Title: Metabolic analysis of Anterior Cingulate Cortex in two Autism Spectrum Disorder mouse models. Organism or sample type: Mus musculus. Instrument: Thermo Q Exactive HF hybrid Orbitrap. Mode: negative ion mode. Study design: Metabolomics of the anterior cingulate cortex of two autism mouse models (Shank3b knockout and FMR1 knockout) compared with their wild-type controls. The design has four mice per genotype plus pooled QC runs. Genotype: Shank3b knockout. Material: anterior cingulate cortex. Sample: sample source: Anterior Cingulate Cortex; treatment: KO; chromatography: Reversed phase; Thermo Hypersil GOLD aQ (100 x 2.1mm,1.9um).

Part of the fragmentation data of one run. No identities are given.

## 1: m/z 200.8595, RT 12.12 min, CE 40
{"peaks": [[59.0141, 3], [99.9262, 100], [100.9262, 4], [200.8598, 64]]}

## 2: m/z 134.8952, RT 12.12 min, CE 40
{"peaks": [[80.9681, 1], [99.9263, 5], [117.9190, 1], [134.8951, 100]]}

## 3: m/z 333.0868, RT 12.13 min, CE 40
{"peaks": [[59.0139, 61], [142.9254, 70], [157.1235, 100], [259.8273, 18], [333.0847, 24]]}

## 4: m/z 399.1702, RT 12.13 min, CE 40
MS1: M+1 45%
{"peaks": [[118.1424, 6], [129.9034, 8], [154.9479, 100], [172.9578, 10], [195.1202, 6], [302.3007, 8], [308.6803, 7], [399.1711, 12]]}

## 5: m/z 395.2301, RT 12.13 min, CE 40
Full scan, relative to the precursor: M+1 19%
{"peaks": [[53.9718, 41], [59.0140, 100], [233.8876, 36], [302.2787, 49]]}

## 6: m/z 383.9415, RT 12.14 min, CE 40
{"peaks": [[51.9437, 18], [53.0619, 17], [57.0665, 20], [59.0141, 100], [73.9386, 16], [112.8673, 20], [165.8078, 20], [380.3253, 21]]}

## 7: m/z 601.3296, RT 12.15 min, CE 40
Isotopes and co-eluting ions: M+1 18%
{"peaks": [[52.9093, 53], [86.1209, 53], [88.0849, 56], [149.1323, 53], [266.2861, 48], [306.0768, 100], [372.1488, 57]]}

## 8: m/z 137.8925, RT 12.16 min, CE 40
{"peaks": [[66.9216, 14], [102.9195, 18], [108.0220, 17], [137.8923, 100]]}

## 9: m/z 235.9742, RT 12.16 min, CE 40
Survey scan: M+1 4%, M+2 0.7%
{"peaks": [[59.0140, 100], [191.9847, 8], [208.9513, 3], [235.9742, 5]]}

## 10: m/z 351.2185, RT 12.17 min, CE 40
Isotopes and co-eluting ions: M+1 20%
{"peaks": [[59.0140, 57], [203.9875, 45], [234.0654, 43], [351.2218, 100]]}

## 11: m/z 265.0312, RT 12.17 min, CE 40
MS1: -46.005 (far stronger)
{"peaks": [[55.9359, 7], [77.1110, 7], [129.9121, 7], [131.0146, 23], [133.0096, 100], [142.9257, 20], [211.1686, 7], [220.9038, 8], [221.0243, 29], [265.0312, 26]]}

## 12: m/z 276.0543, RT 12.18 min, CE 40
{"peaks": [[52.9077, 7], [117.9772, 8], [130.0178, 94], [131.0141, 100], [142.9258, 8], [144.0335, 38], [145.0293, 44], [232.0467, 22], [234.8852, 9], [244.0286, 9], [258.0447, 11], [276.0559, 58]]}

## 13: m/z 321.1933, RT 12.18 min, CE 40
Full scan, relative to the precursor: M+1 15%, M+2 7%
{"peaks": [[76.9703, 41], [80.9652, 5], [94.9813, 6], [134.9946, 5], [136.9727, 3], [141.9301, 5], [142.9256, 7], [150.9901, 11], [175.0222, 4], [287.1525, 7], [303.1819, 38], [305.1608, 4], [321.1927, 100]]}

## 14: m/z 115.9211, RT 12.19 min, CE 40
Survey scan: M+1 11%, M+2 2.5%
{"peaks": [[99.9261, 39], [100.9263, 1], [115.9210, 100]]}

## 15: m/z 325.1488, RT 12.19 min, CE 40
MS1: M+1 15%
{"peaks": [[96.6663, 15], [183.0128, 61], [250.6187, 17], [294.6781, 17], [325.1476, 100]]}

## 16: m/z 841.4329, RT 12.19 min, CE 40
{"peaks": [[82.0300, 61], [87.0565, 84], [96.0094, 98], [109.0415, 54], [110.0248, 44], [127.0516, 95], [128.0359, 100], [141.0678, 31], [149.1359, 33], [180.0794, 39], [208.1100, 75], [224.1049, 37], [350.7683, 32], [602.5800, 37], [778.5806, 38]]}

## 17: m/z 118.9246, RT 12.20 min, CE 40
{"peaks": [[99.9260, 2], [101.9244, 6], [101.9309, 1], [118.9247, 100]]}

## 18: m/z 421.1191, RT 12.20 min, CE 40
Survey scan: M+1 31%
{"peaks": [[76.0795, 11], [149.1333, 17], [202.9838, 12], [233.9114, 16], [237.8700, 28], [251.9228, 26], [421.1208, 100]]}

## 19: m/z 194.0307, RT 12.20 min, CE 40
{"peaks": [[59.0140, 61], [130.0172, 84], [131.0136, 81], [176.8949, 100], [177.9032, 49]]}

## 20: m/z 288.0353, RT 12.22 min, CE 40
{"peaks": [[59.9348, 25], [133.0982, 33], [202.9619, 27], [288.0346, 100]]}

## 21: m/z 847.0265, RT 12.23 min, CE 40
{"peaks": [[87.0564, 47], [96.0096, 86], [109.0405, 37], [127.0524, 30], [128.0362, 100], [129.0676, 57], [153.0313, 40], [166.0618, 31], [208.1099, 65], [274.8535, 32], [324.0261, 36], [427.8969, 30], [587.6085, 38], [645.2266, 31], [687.9568, 37]]}

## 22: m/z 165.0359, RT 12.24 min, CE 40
{"peaks": [[118.9255, 23], [145.0296, 100], [146.0301, 23], [149.0100, 53]]}

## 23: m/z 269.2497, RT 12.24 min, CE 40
{"peaks": [[56.1618, 20], [67.0573, 20], [73.7768, 24], [118.5225, 19], [269.2472, 100]]}

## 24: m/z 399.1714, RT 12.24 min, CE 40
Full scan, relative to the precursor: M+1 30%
{"peaks": [[60.9851, 5], [154.9479, 100], [172.9579, 12], [259.7108, 5], [302.2935, 11], [399.1684, 16]]}

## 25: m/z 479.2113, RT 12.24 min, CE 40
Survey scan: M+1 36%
{"peaks": [[64.7618, 34], [66.8445, 31], [85.7645, 32], [379.9357, 44], [479.2116, 100]]}

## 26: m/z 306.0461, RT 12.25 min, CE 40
{"peaks": [[66.8991, 16], [174.0253, 47], [175.0213, 40], [288.0355, 42], [302.2910, 100]]}

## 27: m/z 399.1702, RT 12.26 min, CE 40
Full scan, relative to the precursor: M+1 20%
{"peaks": [[103.0134, 4], [154.9480, 100], [172.9584, 6], [301.2478, 6], [317.7945, 5], [333.8916, 5], [399.1726, 10]]}

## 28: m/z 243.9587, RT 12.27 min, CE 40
{"peaks": [[56.9652, 4], [141.9294, 36], [142.9254, 100], [243.9588, 54]]}

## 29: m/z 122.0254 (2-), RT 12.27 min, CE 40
{"peaks": [[57.9253, 15], [58.1518, 16], [66.0350, 16], [67.6812, 17], [94.0299, 100], [122.0250, 97], [190.0467, 15], [237.1349, 16]]}

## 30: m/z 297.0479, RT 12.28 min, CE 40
{"peaks": [[149.0105, 62], [264.9880, 23], [297.0469, 100]]}

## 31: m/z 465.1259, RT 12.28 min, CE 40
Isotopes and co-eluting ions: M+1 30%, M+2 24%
{"peaks": [[96.0963, 55], [116.9292, 94], [260.1929, 57], [388.3086, 59], [399.9769, 62], [421.1173, 59], [465.1280, 100]]}

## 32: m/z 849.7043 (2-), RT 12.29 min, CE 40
{"peaks": [[122.4405, 67], [125.6732, 75], [128.0359, 80], [142.1345, 79], [180.1824, 78], [449.7723, 78], [509.1605, 94], [823.7148, 100], [1139.7991, 91]]}

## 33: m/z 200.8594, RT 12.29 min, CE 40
{"peaks": [[59.0141, 7], [99.9262, 100], [100.9261, 3], [200.8598, 69]]}

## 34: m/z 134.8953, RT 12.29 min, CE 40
{"peaks": [[99.9262, 7], [117.9192, 2], [134.8951, 100]]}

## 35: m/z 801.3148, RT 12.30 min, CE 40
{"peaks": [[87.0567, 60], [96.0096, 100], [110.0254, 69], [127.0519, 67], [128.0359, 93], [129.0675, 46], [145.0982, 31], [180.0806, 43], [203.2192, 38], [208.1103, 61], [222.1259, 35], [224.1067, 36], [233.9177, 36], [692.0301, 38]]}

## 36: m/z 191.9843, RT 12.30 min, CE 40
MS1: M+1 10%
{"peaks": [[59.0140, 100], [61.9588, 4], [80.9642, 5], [107.9265, 8], [149.1162, 5]]}

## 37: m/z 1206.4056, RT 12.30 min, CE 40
{"peaks": [[96.0097, 40], [109.0407, 29], [110.0246, 32], [127.0513, 56], [128.0356, 51], [208.1099, 34], [302.3008, 100], [566.2585, 27], [1155.2875, 29], [1156.0797, 31], [1172.6683, 38], [1176.1130, 30], [1181.8041, 54], [1194.0448, 33]]}

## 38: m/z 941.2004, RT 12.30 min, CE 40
{"peaks": [[96.0090, 93], [129.0671, 93], [239.7985, 78], [302.3001, 100], [319.3269, 62]]}

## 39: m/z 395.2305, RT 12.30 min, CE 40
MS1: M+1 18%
{"peaks": [[59.0140, 68], [122.1337, 23], [145.9615, 27], [160.1319, 24], [173.0002, 32], [202.9684, 25], [302.3014, 100]]}

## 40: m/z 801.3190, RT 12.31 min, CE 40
{"peaks": [[85.0637, 37], [87.0565, 51], [96.0094, 92], [110.0254, 52], [127.0516, 74], [128.0356, 100], [129.0679, 54], [152.0296, 39], [208.1085, 41], [224.1060, 52], [498.7325, 42]]}
